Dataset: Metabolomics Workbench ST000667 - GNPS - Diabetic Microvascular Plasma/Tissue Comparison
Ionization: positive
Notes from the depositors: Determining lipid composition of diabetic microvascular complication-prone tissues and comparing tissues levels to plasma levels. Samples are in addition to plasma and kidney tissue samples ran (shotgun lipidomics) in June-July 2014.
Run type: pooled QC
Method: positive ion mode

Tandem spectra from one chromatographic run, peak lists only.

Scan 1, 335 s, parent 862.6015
184.0737:104,677.5372:16,804.5512:999,862.6055:186

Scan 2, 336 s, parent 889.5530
59.0623:27,184.0741:138,612.5278:47,695.4917:31,704.5457:45,717.4865:207,831.5704:245,841.4767:121,872.5548:30,878.5654:999,879.5826:35,880.5804:140,881.5662:57,882.5714:40

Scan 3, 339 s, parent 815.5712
184.0728:109,185.0758:12,195.0352:87,219.1741:154,233.1893:68,362.1707:9,599.4993:8,625.5182:21,626.5214:207,752.5151:8,756.5507:30,757.5535:301,798.5335:59,815.5685:999

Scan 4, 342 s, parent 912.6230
184.0724:105,635.5361:59,718.5369:46,726.5513:14,727.5559:87,854.5654:999,895.5635:20,912.6108:238

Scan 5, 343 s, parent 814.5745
184.0730:192,219.1745:11,625.5175:29,629.5312:12,631.4698:13,673.5075:27,755.4608:18,756.5506:999,814.5737:704

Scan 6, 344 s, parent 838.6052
184.0732:14,386.2761:10,695.4987:89,696.5029:180,697.5057:999,780.5489:95

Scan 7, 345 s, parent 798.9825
131.0805:19,184.0724:73,327.2848:112,340.2700:35,361.2757:42,483.3659:18,512.3087:25,599.4987:40,613.5173:999,614.5362:27,618.5985:20,740.5397:22,740.5695:22,763.5851:30

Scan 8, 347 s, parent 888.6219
184.0729:94,611.5369:356,806.5034:14,830.5643:999,871.5650:110,888.6150:174

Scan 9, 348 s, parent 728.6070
184.0738:156,219.1734:87,252.2684:75,264.2682:338,530.5247:168,543.4891:81,544.4980:114,545.4627:115,545.5026:204,548.5387:535,599.5034:295,668.4924:77,669.4927:442,710.5911:999

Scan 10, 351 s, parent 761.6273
184.0729:296,685.5593:12,703.5708:999,761.6234:124

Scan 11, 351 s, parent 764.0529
184.0725:358,185.0759:67,186.0774:26,578.5199:144,622.4884:66,666.4794:22,703.5712:68,704.5740:165,705.5775:999,706.5310:88,725.5539:63,726.5624:16,734.0372:24,764.0473:70

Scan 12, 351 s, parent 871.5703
184.0736:21,287.2366:17,386.2809:22,611.5354:999,666.4793:49,672.4894:17,672.5012:81,672.5290:42,703.5765:183,725.5825:55,774.5441:41,789.5157:42,813.5283:117,871.5662:618

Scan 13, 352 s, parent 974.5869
184.0733:100,780.5510:999,782.5639:12,914.4749:16,974.5793:267

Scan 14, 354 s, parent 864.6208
184.0727:115,679.5493:22,804.5013:55,806.5658:999,846.6103:11

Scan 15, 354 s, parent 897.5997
184.0717:183,698.5042:21,698.5374:10,701.3105:11,703.5704:999,806.5767:11,839.5543:35,897.5972:219

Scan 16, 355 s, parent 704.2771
86.0964:19,124.9999:39,184.0730:999,185.0765:33,685.5473:17

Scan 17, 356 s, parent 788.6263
184.0731:18,337.2730:12,354.2799:10,603.5329:584,647.5009:999,728.5171:13,788.6177:33

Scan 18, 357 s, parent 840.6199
184.0727:110,653.5414:52,654.5420:32,655.5482:131,697.5156:73,698.5181:141,699.5238:999,782.5673:685

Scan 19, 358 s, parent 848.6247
184.0726:138,788.4809:16,790.5703:999,848.6200:170

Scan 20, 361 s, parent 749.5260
125.0026:41,166.0609:23,184.0734:447,185.0820:68,186.9169:28,239.2365:18,339.2923:32,549.4590:21,549.5002:35,552.5115:28,577.5189:999,608.5129:48,732.5536:306,749.5306:196

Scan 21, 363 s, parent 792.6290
184.0730:164,185.0763:42,186.0769:15,369.3481:34,370.3537:63,371.3575:27,405.3903:19,603.5300:94,605.5366:31,606.5434:21,607.5452:60,651.5250:32,733.5542:160,734.5558:999

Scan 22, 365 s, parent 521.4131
121.0318:97,163.0372:28,181.0502:483,433.3280:999,433.3520:91,465.3518:778,521.4188:401

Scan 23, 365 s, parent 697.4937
119.0846:40,336.2422:181,337.2268:57,337.2398:102,361.2731:164,362.2766:314,390.2758:49,391.2802:49,556.4861:291,599.5041:60,697.4984:999

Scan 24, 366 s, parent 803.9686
184.0724:999,219.1718:183,220.1780:201,221.1808:165,339.2899:136,603.5140:182,604.5112:243,604.5366:788,623.4647:123,623.4995:493,745.5511:135,782.5512:276,783.5848:276,786.5415:173

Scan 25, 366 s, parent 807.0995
86.0976:28,125.0001:61,184.0729:999,185.0751:11,496.3371:17,803.9723:56

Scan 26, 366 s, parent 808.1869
86.0974:27,124.9997:55,184.0729:999,185.0758:216,186.0772:16,804.9685:42,806.5698:11

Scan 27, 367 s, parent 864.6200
184.0727:106,679.5612:32,723.5318:15,803.9755:11,806.5625:999,864.6144:141

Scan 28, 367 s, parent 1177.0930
184.0713:24,369.3501:999,386.3806:47,404.3859:927,732.5460:50,733.5571:48,739.5541:21,790.7407:374,806.5560:151,807.5636:114,808.5612:20,809.5666:20,828.5323:20,829.5373:17

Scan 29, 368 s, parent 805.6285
184.0722:818,599.5051:63,600.5015:97,603.5341:135,621.4780:232,622.4855:849,645.4752:149,745.4713:193,746.4777:999,769.4719:109,781.5433:74,782.5669:533,785.6155:63,788.5315:136

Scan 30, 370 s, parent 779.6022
124.9994:21,184.0729:999,185.0760:119,721.5535:92,758.5636:489,759.5680:371,777.0644:22

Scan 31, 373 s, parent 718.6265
86.0971:12,124.9991:27,184.0727:999,185.0755:206,700.5787:48,716.2714:11,716.3058:13

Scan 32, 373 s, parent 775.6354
184.0725:589,385.2777:69,386.2815:92,387.2760:183,388.2754:138,389.2658:128,390.2683:75,496.3452:67,502.3317:63,634.5158:176,717.5837:951,757.5444:73,758.5712:999,775.6372:307

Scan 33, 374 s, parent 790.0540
184.0729:37,478.3262:19,502.3254:18,602.5995:11,603.5316:99,604.5359:999,605.5419:53,649.5178:41,782.5688:65,790.0453:163

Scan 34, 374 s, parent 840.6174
184.0727:123,655.5506:41,699.5318:13,782.5668:999,840.6166:148

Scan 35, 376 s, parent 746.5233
125.0001:22,184.0723:999,310.2741:78,311.2596:62,339.2875:525,362.2437:61,364.2628:94,383.2581:235,385.2707:124,561.5184:63,605.4943:99,605.5449:21,744.1736:43

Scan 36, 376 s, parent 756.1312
86.0972:56,125.0045:87,146.9816:17,184.0728:999,185.0772:77,696.4552:121,733.5598:19,734.5502:57,735.5737:38,753.5847:39

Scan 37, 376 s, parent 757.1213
184.0717:999,185.0767:231,186.0741:58,615.5211:158,615.5404:53,623.5074:106,623.5232:159,732.5563:882,732.5854:172,754.5129:175,755.5173:58

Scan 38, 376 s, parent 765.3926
313.2736:15,354.2779:10,622.5016:15,623.5009:344,624.5035:999

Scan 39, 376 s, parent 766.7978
184.0728:21,314.2753:10,623.5005:151,624.5044:226,625.5061:999,764.0648:11

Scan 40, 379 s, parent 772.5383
336.2873:76,339.2884:443,383.2571:23,385.2728:177,388.2602:80,390.2762:10,419.2531:12,434.2642:28,506.2887:14,508.2863:14,587.5372:50,631.5057:61,754.5280:17,772.5362:999

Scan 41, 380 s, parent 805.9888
184.0728:274,185.0757:30,746.5653:71,747.5675:999,784.5787:211,785.5828:203,786.5845:26

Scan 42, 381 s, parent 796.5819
184.0728:145,338.3038:31,361.2716:106,611.5386:24,627.5226:13,649.5296:34,650.5149:26,655.5560:32,784.5872:80,785.5825:77,790.5000:11,790.5354:34,791.5300:24,796.5723:999

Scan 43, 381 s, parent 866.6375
184.0731:123,589.5518:16,681.5701:18,808.5807:999,866.6276:216

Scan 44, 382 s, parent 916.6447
184.0726:81,639.5659:294,722.5066:13,731.5767:12,834.5078:18,858.5944:999,899.5925:118,916.6466:243

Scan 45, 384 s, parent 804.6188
184.0722:167,649.5170:33,746.5663:999,804.6071:282

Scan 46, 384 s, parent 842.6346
184.0724:118,783.4905:10,784.5817:999,842.6323:159

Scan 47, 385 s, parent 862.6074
184.0726:80,262.0499:24,264.2662:68,584.5772:72,602.5842:134,677.5493:114,764.6362:616,780.5519:44,782.6457:175,784.5822:40,802.4607:35,804.5800:54,806.5670:28,862.6155:999

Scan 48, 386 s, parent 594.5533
59.0620:201,59.0701:64,59.0746:28,262.2492:224,594.5559:999

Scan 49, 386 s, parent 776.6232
184.0730:180,387.2875:32,388.2926:46,389.2598:21,389.2965:27,390.2698:13,591.5320:569,603.5295:16,635.5266:53,718.5717:999,776.6168:139

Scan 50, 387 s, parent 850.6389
184.0733:114,792.5858:999,850.6393:100

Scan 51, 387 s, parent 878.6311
184.0729:155,262.2616:12,606.5581:23,618.5756:21,693.5792:47,780.6314:33,791.5528:15,792.5814:91,792.6112:21,798.6375:25,820.5838:999,834.5905:11,861.4238:38

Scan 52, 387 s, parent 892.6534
184.0715:104,615.5753:10,630.5939:11,707.5820:40,792.5905:12,792.6678:11,793.5852:15,810.6704:10,834.5980:999,874.6255:10,892.6428:199

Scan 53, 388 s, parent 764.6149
184.0723:87,253.2504:11,327.2881:12,340.2823:15,579.5311:999,623.4993:319,721.4584:11,764.6112:405

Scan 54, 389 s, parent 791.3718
339.2899:11,341.3040:10,352.2827:15,605.5475:553,606.5513:999,650.5186:28

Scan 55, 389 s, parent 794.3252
86.0975:26,125.0000:42,184.0734:999,185.0762:180,186.0782:31,608.5573:20,735.5712:54,736.5700:27,791.0525:14,792.0443:15

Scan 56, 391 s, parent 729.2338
184.0673:60,313.2667:354,523.4634:330,548.5260:999,548.5632:156,566.5329:211,566.5552:264,567.5461:53,710.5821:296

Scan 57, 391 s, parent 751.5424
124.9983:44,184.0726:898,185.0676:64,385.2755:72,386.2765:155,387.2802:102,388.2886:139,478.3277:46,496.3391:82,551.4966:74,579.5289:691,610.5242:241,734.5620:999,735.5663:43

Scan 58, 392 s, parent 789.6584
184.0722:149,339.2885:12,603.5299:105,604.5345:999,605.5463:81,606.4813:12,648.4843:18,648.5039:24,729.2407:12,730.4716:23,731.6003:832,746.4791:25,754.6183:13,789.6467:57

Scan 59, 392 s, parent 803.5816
102.0564:241,184.0716:230,339.2881:205,350.2991:167,520.3019:356,522.3138:186,587.5319:997,604.5294:144,618.5499:999,735.5692:147,745.5837:570,786.5445:222,786.5695:524,803.5761:786

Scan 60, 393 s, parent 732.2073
86.0985:19,125.0004:38,184.0739:999,185.0760:19,713.5933:28,729.2546:12

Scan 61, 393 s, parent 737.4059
86.0982:18,125.0001:47,184.0735:999,185.0762:348,186.0776:231,187.0816:22,339.2901:17,340.2879:18,398.2437:14

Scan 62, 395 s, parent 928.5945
184.0733:110,734.5659:999,928.5916:250

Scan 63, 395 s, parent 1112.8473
184.0738:101,601.5173:29,731.5921:40,731.6237:32,734.5605:999,735.5633:359,736.5862:24,756.5440:669,757.5455:223,760.5787:334,760.5999:140,761.5856:127,761.6108:53,1112.8442:280

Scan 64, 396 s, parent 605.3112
74.9995:6,117.0110:106,347.1806:24,403.2351:32,575.3004:389,605.3118:999

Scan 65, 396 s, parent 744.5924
184.0730:288,252.2675:49,264.2683:256,282.2787:36,300.2885:22,534.5218:100,546.5225:456,548.5372:65,564.5331:503,582.5421:50,603.5225:58,726.5840:942,742.2112:11,744.5876:999

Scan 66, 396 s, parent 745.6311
184.0728:221,185.0759:30,252.2682:29,264.2680:160,265.2713:118,535.5241:71,546.5205:80,547.5255:346,549.5404:45,564.5325:77,565.5363:391,583.5458:39,726.5814:29,727.5872:999

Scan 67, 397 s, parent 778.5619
184.0732:30,327.2891:11,579.5304:44,593.5400:16,637.5156:999,760.5804:112,761.5860:51

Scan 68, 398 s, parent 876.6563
184.0705:35,264.2662:104,504.3344:33,598.5558:18,598.5942:115,616.6031:291,634.5931:31,761.5939:65,778.6502:999,779.5464:68,796.6525:222,796.6863:65,816.4920:28,818.6044:363

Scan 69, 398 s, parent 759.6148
125.0024:19,184.0725:559,185.0760:63,186.0781:34,605.5440:38,618.5658:7,741.6112:10,756.5493:12,757.5383:9,758.1126:6,759.6234:999

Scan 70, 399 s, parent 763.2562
86.0972:20,124.9997:41,184.0730:999,185.0758:300,186.0774:134,760.1362:22

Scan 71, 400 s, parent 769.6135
184.0728:290,185.0744:26,628.5306:44,758.1458:11,760.5806:999,761.5840:791,762.5877:29

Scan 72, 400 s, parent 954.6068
184.0722:102,760.5807:999,954.6078:201

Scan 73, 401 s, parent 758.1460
86.0974:22,124.9989:40,166.0607:12,184.0727:999,185.0749:15,589.5007:15,616.5297:19,696.5222:17,737.5673:10,739.6107:15,755.1874:20

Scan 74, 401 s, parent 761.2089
86.0977:47,124.9998:92,166.0621:14,184.0730:999,184.8497:11,184.9624:30,185.0754:89,478.3260:10,496.3362:32,504.3414:14,577.5148:12,758.1418:55,759.1448:25

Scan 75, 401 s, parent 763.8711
124.9997:34,184.0730:999,185.0761:470,186.0774:347,187.0802:56,761.1419:63

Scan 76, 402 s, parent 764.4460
124.9997:54,127.0081:29,184.0726:999,185.0764:436,186.0776:360,187.0820:91,578.5118:32,579.5267:81,579.5408:31,623.4865:31,750.5728:44,760.5773:120,761.5850:139,762.5702:39

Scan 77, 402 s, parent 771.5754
184.0726:667,185.0746:86,504.3455:68,573.5428:49,591.5504:66,599.4992:124,630.5477:74,723.4934:148,753.6044:143,760.5801:999,761.5745:46,761.6036:41,762.5864:53,764.5804:43

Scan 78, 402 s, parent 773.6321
184.0719:659,311.2556:392,312.2627:248,339.2861:438,340.2922:289,575.5081:263,576.5012:999,594.5157:480,755.6165:295,760.5917:322,761.5681:244,762.5966:357,763.5999:139,768.5189:157

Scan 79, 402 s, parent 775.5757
292.2994:26,293.3025:26,305.2857:16,385.2723:868,386.2757:999,390.2755:499,391.2784:391,465.3159:21,508.2779:55,509.2875:68,633.5211:56,634.5245:504,757.5284:51,773.0580:17

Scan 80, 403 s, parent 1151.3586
184.0719:98,390.2701:12,599.4814:22,723.4792:12,723.4989:81,734.6240:41,760.5838:999,761.5767:172,768.5681:50,782.5641:903,783.5770:59,787.5876:42,1151.3646:358

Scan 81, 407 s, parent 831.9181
124.9983:39,184.0732:799,204.0431:33,466.3492:28,577.5165:31,718.5383:70,773.5880:73,786.5513:27,786.5938:340,810.5970:999,811.5945:756,813.6665:37,813.6794:46,814.6719:84

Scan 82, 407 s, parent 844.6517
184.0737:111,786.5980:999,844.6516:150

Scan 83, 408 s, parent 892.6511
184.0736:106,707.5940:46,834.5966:999,892.6420:228

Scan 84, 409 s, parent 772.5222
184.0735:62,313.2718:143,337.2711:123,339.2859:61,573.5436:48,575.5020:189,591.5555:52,592.5558:63,593.5032:50,603.5328:64,631.4979:90,729.4764:164,754.6008:231,772.5195:999

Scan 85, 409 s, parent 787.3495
86.0985:17,124.9993:37,184.0734:999,185.0763:75,524.3695:10,752.6005:10,785.0732:16

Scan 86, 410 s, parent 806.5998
184.0725:219,578.5229:5,607.5565:11,620.5634:5,621.5692:26,651.5358:29,665.5406:10,746.5725:6,748.5778:325,786.5840:17,788.6137:5,806.5974:999

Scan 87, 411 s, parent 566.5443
264.2688:999,530.5411:54,548.5234:579,548.5576:166,549.5165:55

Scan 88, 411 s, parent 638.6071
215.1435:18,223.0505:53,271.2113:40,279.1118:38,283.2634:126,297.1259:11,311.2911:126,335.1753:33,377.0939:25,453.1190:66,509.1860:278,565.2457:220,621.3074:999,638.6050:919

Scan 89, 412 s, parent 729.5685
264.2685:225,265.2715:163,282.2785:26,339.2856:24,340.2916:38,341.2949:31,530.5296:22,531.5290:117,548.5368:90,549.5410:392,567.5527:52,588.5342:44,710.5900:39,711.5931:999

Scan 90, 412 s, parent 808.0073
125.0015:12,184.0721:526,185.0734:81,328.2976:14,622.5684:19,652.5355:294,748.5795:57,749.5147:37,749.5845:999,786.5974:283,787.5966:334,788.5859:49,790.5563:22,790.6139:16

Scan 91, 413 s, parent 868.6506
184.0731:120,683.5928:83,727.5643:14,810.5962:999,868.6436:199
